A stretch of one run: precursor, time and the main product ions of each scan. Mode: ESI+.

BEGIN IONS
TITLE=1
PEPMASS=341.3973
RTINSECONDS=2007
341.3946 100
265.0670 6
247.0446 7
229.0373 5
228.1116 3
182.0648 2
168.0511 2
165.0669 6
152.0616 8
93.0694 1
70.0630 1
60.0828 3
57.0763 4
END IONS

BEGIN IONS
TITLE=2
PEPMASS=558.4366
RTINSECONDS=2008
558.4326 100
256.2641 35
88.0788 1
END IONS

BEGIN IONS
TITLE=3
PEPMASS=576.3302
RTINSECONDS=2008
576.3275 45
531.2874 59
531.2598 58
413.2991 9
411.1709 23
397.2170 12
397.1896 21
263.1356 23
263.1178 8
261.1162 4
261.1014 2
235.1393 3
215.1258 4
135.0819 16
133.0985 10
133.0691 18
133.0632 6
119.0855 100
105.0661 3
91.0565 8
83.0495 3
79.0565 3
67.0583 3
END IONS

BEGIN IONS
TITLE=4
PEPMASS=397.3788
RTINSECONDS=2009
352.3482 47
352.3283 12
335.3088 100
335.2911 23
95.0843 6
57.0743 5
END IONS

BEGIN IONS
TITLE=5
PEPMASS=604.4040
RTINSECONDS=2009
604.4006 39
569.3511 36
531.2612 13
441.3230 100
413.2848 27
397.2776 22
359.1545 7
285.2383 11
269.2461 9
247.2144 3
213.1100 20
213.0971 8
177.1217 14
157.0801 7
END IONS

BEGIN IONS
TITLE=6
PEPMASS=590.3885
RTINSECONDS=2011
427.3085 100
331.1364 9
331.1223 3
247.2125 12
185.0818 19
111.0422 4
END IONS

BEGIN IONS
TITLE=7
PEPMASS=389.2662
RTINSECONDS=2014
389.2710 21
356.0914 15
356.0684 93
282.0557 9
267.9970 100
266.9945 66
251.9712 19
250.9686 25
223.9358 4
222.9349 8
149.0257 6
74.0493 13
73.0478 26
END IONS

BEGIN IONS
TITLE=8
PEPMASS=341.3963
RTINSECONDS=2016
341.3960 100
323.0694 4
265.0639 2
247.0568 2
229.0386 11
228.0913 3
175.0088 1
165.0726 2
165.0623 2
152.0624 8
151.0587 1
128.0289 2
91.0519 1
65.0466 1
END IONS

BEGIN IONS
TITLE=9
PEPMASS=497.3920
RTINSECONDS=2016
452.3459 100
80.9487 14
73.0348 13
END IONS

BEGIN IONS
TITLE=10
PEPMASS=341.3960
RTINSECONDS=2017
228.0892 100
181.0665 18
165.0759 9
165.0666 30
153.0661 25
152.0625 45
65.0395 8
57.0723 15
END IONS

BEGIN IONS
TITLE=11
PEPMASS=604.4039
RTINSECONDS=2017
569.3915 53
569.3608 28
455.3450 8
455.3269 40
441.3263 100
441.3014 84
413.2832 8
372.7333 14
359.1838 14
341.1481 27
231.1344 11
213.1124 91
185.0807 20
111.0430 4
83.0850 7
END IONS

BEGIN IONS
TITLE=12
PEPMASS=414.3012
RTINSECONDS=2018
414.3026 100
396.4182 11
301.1473 10
242.9107 4
219.1855 21
END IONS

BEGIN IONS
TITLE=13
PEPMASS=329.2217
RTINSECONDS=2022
176.9867 11
174.9872 4
98.9837 100
80.9751 23
END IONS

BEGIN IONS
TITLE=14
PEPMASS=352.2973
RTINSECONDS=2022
282.1625 49
153.0186 41
112.9936 8
82.9914 100
71.0850 12
57.0765 6
END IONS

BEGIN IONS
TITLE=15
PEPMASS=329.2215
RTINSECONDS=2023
174.9940 6
141.1298 3
134.0968 4
100.9881 4
98.9845 100
95.0878 5
82.9493 3
80.9771 15
65.0386 2
57.0749 3
END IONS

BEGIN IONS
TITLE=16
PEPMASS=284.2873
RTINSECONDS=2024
149.0591 100
77.0424 32
57.0755 14
55.0541 14
END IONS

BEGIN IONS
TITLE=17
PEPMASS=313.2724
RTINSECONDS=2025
91.0573 11
71.0886 19
57.0717 100
END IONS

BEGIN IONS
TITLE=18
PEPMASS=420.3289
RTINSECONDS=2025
171.1359 100
150.0258 5
149.0307 4
149.0211 12
57.0724 10
END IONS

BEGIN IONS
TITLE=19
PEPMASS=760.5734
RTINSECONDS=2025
760.5729 100
547.3179 67
281.0452 13
133.0873 4
89.0564 19
END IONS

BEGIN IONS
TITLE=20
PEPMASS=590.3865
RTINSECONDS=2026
427.3028 100
299.2598 24
203.0863 14
185.0710 18
89.0624 12
55.0582 4
END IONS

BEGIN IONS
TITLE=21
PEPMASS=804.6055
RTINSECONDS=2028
804.5968 100
787.5920 6
787.5425 2
744.5643 1
591.3792 6
591.3499 15
397.2375 1
221.1328 1
177.1114 6
133.0848 6
89.0620 3
END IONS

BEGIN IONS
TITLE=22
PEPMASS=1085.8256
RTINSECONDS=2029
1085.8121 72
1039.7438 94
431.2081 45
345.1483 54
327.1399 40
241.1172 11
241.0999 68
155.0741 100
69.0356 12
END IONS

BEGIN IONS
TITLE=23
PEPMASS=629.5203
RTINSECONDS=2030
629.5259 92
533.8276 14
416.2760 62
416.2582 100
415.2607 50
415.2391 81
221.1319 27
133.0849 28
89.0605 34
END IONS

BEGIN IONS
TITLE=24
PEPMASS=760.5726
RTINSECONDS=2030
760.5679 100
547.3431 22
547.3181 4
415.2467 13
342.7846 20
175.1013 6
133.0883 13
89.0569 7
END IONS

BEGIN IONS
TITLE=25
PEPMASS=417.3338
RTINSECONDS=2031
385.0897 76
313.0976 69
295.0735 100
245.2236 91
119.0878 21
END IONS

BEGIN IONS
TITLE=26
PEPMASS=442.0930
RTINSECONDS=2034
442.0964 100
414.0695 1
413.0993 4
386.1102 11
385.1120 8
385.0811 7
357.0938 4
327.0769 3
END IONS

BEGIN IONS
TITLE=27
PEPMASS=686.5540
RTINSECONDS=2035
686.5457 16
431.0913 100
431.0647 11
430.1130 7
430.0808 42
429.1030 4
429.0764 46
402.9775 19
402.9597 4
401.0045 12
357.0893 12
356.0718 50
355.0766 27
355.0606 12
343.0370 4
343.0161 86
342.0095 48
341.0256 46
341.0084 41
287.0110 3
282.0655 7
281.0552 9
281.0407 19
267.0056 7
250.9763 3
223.0795 19
223.0668 9
222.0941 18
221.0783 6
209.0247 29
207.0300 27
148.0643 19
147.0699 22
73.0510 13
END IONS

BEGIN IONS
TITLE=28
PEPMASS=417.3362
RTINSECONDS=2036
399.3303 11
385.0927 100
313.1124 90
295.0885 29
149.0266 7
65.0426 9
END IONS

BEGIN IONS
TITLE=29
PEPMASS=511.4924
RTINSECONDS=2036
511.4915 100
229.2341 50
228.2320 33
80.9500 5
END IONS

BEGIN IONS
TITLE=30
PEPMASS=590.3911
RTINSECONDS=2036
590.3914 15
441.3320 13
427.3193 52
427.2901 65
313.2747 100
185.0734 9
177.1107 25
111.0415 20
87.0495 23
80.9506 11
END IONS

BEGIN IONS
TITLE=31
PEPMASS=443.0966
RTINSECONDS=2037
443.1004 100
414.0997 22
330.1238 13
END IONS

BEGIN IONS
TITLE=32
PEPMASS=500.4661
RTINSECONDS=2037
500.4666 100
482.3447 6
283.2898 3
283.2607 59
255.2614 3
255.2328 63
255.2107 1
227.2171 4
227.1975 30
57.0749 3
END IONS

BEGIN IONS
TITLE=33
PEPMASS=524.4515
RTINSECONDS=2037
524.4446 100
283.1721 99
133.0888 20
133.0790 5
END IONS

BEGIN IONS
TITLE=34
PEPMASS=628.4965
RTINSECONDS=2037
628.4929 100
611.4955 23
415.2814 11
415.2600 24
415.2409 32
404.1331 14
371.2307 9
327.1995 10
265.1736 6
177.1125 26
175.1031 2
133.0849 33
89.0607 19
END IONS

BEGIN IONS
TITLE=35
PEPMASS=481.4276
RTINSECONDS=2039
481.4308 100
313.2683 54
END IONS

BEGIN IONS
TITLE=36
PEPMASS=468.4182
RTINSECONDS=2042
468.4132 100
191.1853 7
135.1104 6
133.0904 5
89.0611 9
81.0697 15
END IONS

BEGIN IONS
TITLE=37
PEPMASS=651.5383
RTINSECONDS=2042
395.3022 26
135.1211 15
115.0844 100
END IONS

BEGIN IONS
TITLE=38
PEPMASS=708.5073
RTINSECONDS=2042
708.4973 100
663.4866 27
663.4418 20
663.4164 10
607.3934 19
551.3185 5
495.2678 6
439.2135 20
383.1534 15
END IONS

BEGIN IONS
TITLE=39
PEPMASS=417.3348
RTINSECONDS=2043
399.0957 100
385.0724 56
384.0678 37
296.0637 8
295.0961 33
END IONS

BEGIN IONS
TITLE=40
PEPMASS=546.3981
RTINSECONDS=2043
546.3929 100
57.0755 1
END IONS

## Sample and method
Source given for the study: vinegar
Instrument: Agilent 5977B,  TripleTOF5600
Run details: material: commercial vinegar
Title: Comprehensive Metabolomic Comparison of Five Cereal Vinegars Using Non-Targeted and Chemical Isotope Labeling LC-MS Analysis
